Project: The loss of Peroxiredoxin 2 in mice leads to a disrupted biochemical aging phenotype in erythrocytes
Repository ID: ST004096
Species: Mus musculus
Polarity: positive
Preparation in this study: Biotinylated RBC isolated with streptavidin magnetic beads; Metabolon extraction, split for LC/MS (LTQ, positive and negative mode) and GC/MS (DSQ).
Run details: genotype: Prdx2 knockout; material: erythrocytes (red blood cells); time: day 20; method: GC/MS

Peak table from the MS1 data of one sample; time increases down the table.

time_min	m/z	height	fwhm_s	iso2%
10.03	191.1	2.1e5	1	-
10.03	159.8	2.0e5	1	-
10.03	143.1	2.0e5	1	-
10.03	328.2	1.9e5	1	-
10.03	102.1	1.9e5	1	-
10.03	119.1	1.8e5	1	-
10.03	57.1	1.7e5	1	-
10.03	86.1	1.7e5	1	-
10.03	222.2	1.4e5	1	-
10.03	174.2	1.4e5	1	-
10.03	209.2	1.3e5	3	-
10.03	196.1	1.1e5	2	-
10.03	330.1	1.0e5	1	-
10.03	206.2	9.7e4	2	-
10.03	124.1	9.6e4	1	-
10.03	189.1	9.3e4	1	-
10.03	158.1	8.8e4	1	-
10.03	55.2	8.5e4	1	-
10.03	204.3	8.5e4	1	-
10.03	90.0	8.1e4	1	-
10.03	63.2	7.7e4	1	-
10.03	194.1	7.6e4	1	-
10.03	205.3	7.5e4	1	-
10.03	169.1	7.5e4	1	-
10.03	155.0	6.7e4	1	-
10.03	78.0	6.0e4	1	-
10.03	87.0	5.9e4	1	-
10.03	115.0	2.6e5	1	-
10.03	89.1	2.4e5	1	-
10.03	145.1	2.3e5	1	-
10.03	163.2	2.3e5	1	16
10.03	223.3	2.2e5	1	-
10.03	203.2	1.9e5	1	-
10.03	190.0	1.6e5	2	-
10.03	91.1	1.5e5	1	-
10.03	238.0	1.5e5	1	-
10.03	70.1	1.5e5	1	-
10.03	144.2	1.5e5	1	-
10.03	124.6	1.4e5	2	-
10.03	214.3	1.4e5	1	-
